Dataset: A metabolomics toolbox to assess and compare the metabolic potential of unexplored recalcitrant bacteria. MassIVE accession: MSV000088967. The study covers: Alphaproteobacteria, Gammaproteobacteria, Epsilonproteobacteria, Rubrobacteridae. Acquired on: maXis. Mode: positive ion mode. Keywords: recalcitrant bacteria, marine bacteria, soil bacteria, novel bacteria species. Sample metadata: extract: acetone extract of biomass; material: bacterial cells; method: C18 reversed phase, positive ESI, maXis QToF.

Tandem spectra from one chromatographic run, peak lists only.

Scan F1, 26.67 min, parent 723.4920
(723.4919 999)
(283.2626 27)
(309.2781 23)
(310.2826 7)
(284.2671 5)

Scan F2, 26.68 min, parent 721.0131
(283.2626 999)
(309.2788 812)
(284.2665 250)
(310.2821 120)

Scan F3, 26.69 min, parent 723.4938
(723.4918 999)
(283.2628 29)
(309.2783 20)
(284.2646 7)
(310.2812 6)

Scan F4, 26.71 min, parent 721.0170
(283.2622 999)
(309.2786 630)
(721.0120 223)
(284.2661 194)

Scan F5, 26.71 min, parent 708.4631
(708.4608 999)
(706.6154 105)
(115.0862 40)

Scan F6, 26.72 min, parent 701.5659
(701.5672 999)
(226.9509 40)

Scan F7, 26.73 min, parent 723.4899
(723.4921 999)
(283.2635 21)
(309.2785 19)
(284.2657 8)

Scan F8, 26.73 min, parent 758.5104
(758.5129 999)
(723.4929 355)
(723.9940 276)
(756.5926 130)
(724.4948 97)
(309.2787 48)

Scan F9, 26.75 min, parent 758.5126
(758.5122 999)
(723.4919 100)
(756.5909 98)
(723.9948 81)
(309.2786 46)
(724.4914 43)

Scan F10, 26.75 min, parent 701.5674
(701.5652 999)
(226.9508 54)

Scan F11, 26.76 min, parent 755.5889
(755.5879 999)
(309.2785 323)
(723.4914 312)
(723.9935 180)
(310.2805 89)
(724.4931 82)

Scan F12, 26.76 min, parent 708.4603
(708.4605 999)
(706.6126 115)
(115.0868 44)
(70.0648 39)

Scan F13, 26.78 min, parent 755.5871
(755.5873 999)
(309.2773 384)
(723.9897 95)
(310.2802 86)
(723.4890 84)

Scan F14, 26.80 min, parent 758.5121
(758.5122 999)
(756.5912 52)
(309.2780 39)
(310.2815 11)
(755.5878 7)
(756.5371 5)

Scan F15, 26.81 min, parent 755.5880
(755.5878 999)
(309.2780 727)
(310.2807 163)
(753.0140 49)

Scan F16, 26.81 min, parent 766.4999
(766.5017 999)
(765.5206 552)
(766.0217 507)

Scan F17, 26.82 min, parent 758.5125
(758.5135 999)
(309.2788 60)
(756.5914 33)
(310.2816 14)

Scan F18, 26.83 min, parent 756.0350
(309.2781 999)
(310.2812 216)
(756.0360 90)

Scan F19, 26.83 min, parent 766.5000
(766.5007 999)
(765.5203 304)
(766.0220 283)

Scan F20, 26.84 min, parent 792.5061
(758.5132 999)
(759.0139 838)
(759.5154 413)
(760.0159 125)
(760.5172 31)

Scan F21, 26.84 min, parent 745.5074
(745.5049 999)
(708.9609 70)

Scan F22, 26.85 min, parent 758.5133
(758.5131 999)
(309.2783 76)
(756.5926 23)
(310.2822 20)
(756.5356 6)

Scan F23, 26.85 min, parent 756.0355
(309.2784 999)
(310.2823 220)
(756.0363 106)
(271.1508 48)
(69.0701 44)
(95.0859 42)
(83.0850 32)
(97.1013 28)
(67.0544 27)
(311.2852 27)
(393.2093 25)
(109.1013 25)

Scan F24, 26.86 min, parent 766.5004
(766.5000 999)
(309.2795 22)

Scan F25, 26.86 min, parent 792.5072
(758.5132 999)
(759.0151 809)
(759.5162 401)
(760.0176 138)
(760.5230 37)

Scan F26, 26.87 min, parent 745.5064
(745.5042 999)
(283.2624 31)
(708.9656 25)

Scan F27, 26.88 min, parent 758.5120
(758.5120 999)
(309.2783 85)
(310.2815 20)
(756.5909 15)
(756.5366 7)

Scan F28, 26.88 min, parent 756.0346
(309.2780 999)
(310.2811 216)
(756.0368 105)
(95.0855 42)
(311.2839 33)
(69.0693 32)
(97.1010 32)
(271.1521 31)
(753.4894 30)
(315.1778 27)
(83.0852 26)
(754.4939 25)
(67.0538 25)
(81.0690 25)
(753.9941 24)
(393.2089 23)
(353.3049 22)
(437.2361 20)

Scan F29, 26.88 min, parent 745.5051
(745.5050 999)
(283.2628 28)
(309.2794 23)
(709.4656 17)
(708.9637 17)

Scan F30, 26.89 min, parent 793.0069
(758.5124 999)
(759.0145 950)
(759.5165 437)
(760.0177 158)
(760.5182 41)

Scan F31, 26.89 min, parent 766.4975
(766.5000 999)
(309.2783 35)
(764.5167 19)

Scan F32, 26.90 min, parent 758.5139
(758.5134 999)
(309.2783 68)
(310.2815 16)
(756.5909 10)

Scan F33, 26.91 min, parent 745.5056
(745.5049 999)
(283.2611 26)
(309.2781 25)
(310.2829 12)

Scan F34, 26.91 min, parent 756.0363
(309.2784 999)
(310.2817 222)
(756.0336 76)
(69.0695 44)
(753.9947 43)
(95.0854 36)
(83.0854 36)
(81.0695 33)
(753.4922 32)
(353.3036 30)
(754.4980 26)
(393.2072 24)
(265.2509 23)
(271.1508 23)
(437.2353 22)
(291.2687 21)
(311.2846 21)
(199.0932 19)

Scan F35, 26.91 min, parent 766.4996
(766.4995 999)
(309.2773 22)

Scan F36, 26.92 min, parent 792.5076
(758.5121 999)
(759.0139 922)
(759.5154 403)
(760.0164 153)
(760.5177 38)

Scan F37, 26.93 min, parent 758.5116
(758.5118 999)
(309.2780 86)
(310.2813 27)
(756.5916 9)
(756.5359 6)
(756.0367 5)

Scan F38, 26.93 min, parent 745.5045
(745.5044 999)
(283.2623 27)
(309.2776 18)
(284.2650 10)

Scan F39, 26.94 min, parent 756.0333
(309.2781 999)
(310.2810 218)
(756.0348 76)
(753.9930 55)
(83.0849 53)
(753.4909 43)
(69.0694 42)
(81.0693 41)
(754.4942 40)
(95.0848 32)
(311.2836 27)
(315.1774 26)
(109.1012 25)
(393.2060 24)
(271.1504 24)
(353.3023 23)
(727.4938 21)

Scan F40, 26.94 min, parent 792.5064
(758.5120 999)
(759.0140 926)
(759.5154 448)
(760.0167 153)
(760.5193 45)

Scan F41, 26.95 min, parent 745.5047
(745.5043 999)
(283.2624 32)
(309.2764 21)
(284.2659 7)

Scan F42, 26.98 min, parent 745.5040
(745.5040 999)
(283.2630 32)
(309.2782 23)
(284.2639 8)
(310.2819 8)
(743.5284 7)

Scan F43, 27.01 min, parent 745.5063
(745.5063 999)
(283.2632 24)
(309.2774 17)

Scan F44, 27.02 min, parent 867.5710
(867.5703 999)

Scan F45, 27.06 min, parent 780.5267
(780.5258 999)
(745.5063 101)
(746.0076 73)
(746.5070 43)

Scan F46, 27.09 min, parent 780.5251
(780.5250 999)
(309.2780 51)
(265.9611 23)

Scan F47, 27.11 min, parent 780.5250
(780.5253 999)
(309.2785 55)
(310.2823 10)
(265.9620 9)

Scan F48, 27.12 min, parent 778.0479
(309.2781 999)
(310.2809 297)
(778.0467 170)

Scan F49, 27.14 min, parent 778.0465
(309.2776 999)
(310.2809 207)
(778.0494 157)
(271.1506 80)
(69.0688 79)
(83.0851 77)

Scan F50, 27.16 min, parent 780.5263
(780.5253 999)
(309.2780 65)
(310.2809 15)
(778.5498 6)

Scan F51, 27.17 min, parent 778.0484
(309.2783 999)
(310.2814 291)
(778.0499 139)
(69.0694 50)

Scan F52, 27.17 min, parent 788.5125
(788.5131 999)
(787.5342 43)
(788.0372 40)

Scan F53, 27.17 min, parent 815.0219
(780.5251 999)
(781.0269 902)
(781.5280 494)
(782.0302 153)
(782.5339 50)

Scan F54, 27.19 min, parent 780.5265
(780.5251 999)
(309.2786 66)
(310.2810 19)
(778.0476 7)
(778.5510 6)

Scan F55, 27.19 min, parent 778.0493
(309.2780 999)
(310.2815 206)
(778.0488 120)
(69.0694 50)
(776.0087 35)
(95.0845 33)
(311.2855 33)
(89.0594 31)

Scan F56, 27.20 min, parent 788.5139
(788.5124 999)
(309.2781 33)

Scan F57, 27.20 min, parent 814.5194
(780.5248 999)
(781.0267 879)
(781.5269 409)
(782.0303 179)
(782.5323 40)

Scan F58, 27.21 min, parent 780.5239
(780.5250 999)
(309.2776 78)
(310.2816 19)
(778.5544 5)
(778.0475 5)

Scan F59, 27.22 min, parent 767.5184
(767.5166 999)
(309.2769 33)
(283.2619 32)

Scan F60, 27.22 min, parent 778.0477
(309.2778 999)
(310.2818 224)
(778.0474 110)
(81.0697 50)
(776.0025 46)
(69.0698 42)
(393.2089 37)

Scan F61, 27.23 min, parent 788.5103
(788.5121 999)
(309.2779 44)

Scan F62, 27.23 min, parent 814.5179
(780.5254 999)
(781.0274 911)
(781.5295 470)
(782.0305 164)
(782.5331 57)

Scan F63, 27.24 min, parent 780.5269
(780.5267 999)
(309.2787 70)
(310.2817 23)
(778.5525 7)
(778.0488 6)
(69.0697 5)

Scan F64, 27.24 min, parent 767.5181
(767.5193 999)
(283.2617 21)
(309.2770 20)
(226.9500 19)

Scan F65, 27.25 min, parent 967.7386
(967.7386 999)
(780.5247 50)

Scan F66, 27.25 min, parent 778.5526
(309.2785 999)
(310.2821 230)
(778.5520 113)
(776.0106 47)
(97.1007 42)
(69.0700 40)
(776.5087 39)
(81.0699 38)
(83.0852 37)

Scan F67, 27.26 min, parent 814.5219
(780.5269 999)
(781.0285 898)
(781.5287 428)
(782.0325 174)
(782.5372 49)
(749.5750 37)

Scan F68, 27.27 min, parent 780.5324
(780.5269 999)
(309.2788 72)
(310.2823 17)
(778.5536 7)
(778.0478 7)

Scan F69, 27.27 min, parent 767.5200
(767.5189 999)
(309.2787 28)
(283.2632 22)
(362.9263 14)

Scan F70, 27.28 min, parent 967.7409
(967.7399 999)
(780.5268 31)

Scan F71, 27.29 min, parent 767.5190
(767.5179 999)
(283.2639 29)
(309.2780 23)
(226.9513 9)

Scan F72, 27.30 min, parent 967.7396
(967.7385 999)

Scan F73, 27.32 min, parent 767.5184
(767.5182 999)
(309.2793 25)
(283.2623 18)

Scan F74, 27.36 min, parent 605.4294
(605.4291 999)
(265.9622 307)
(226.9509 146)
(90.9765 93)
(129.9874 90)
(85.9974 31)
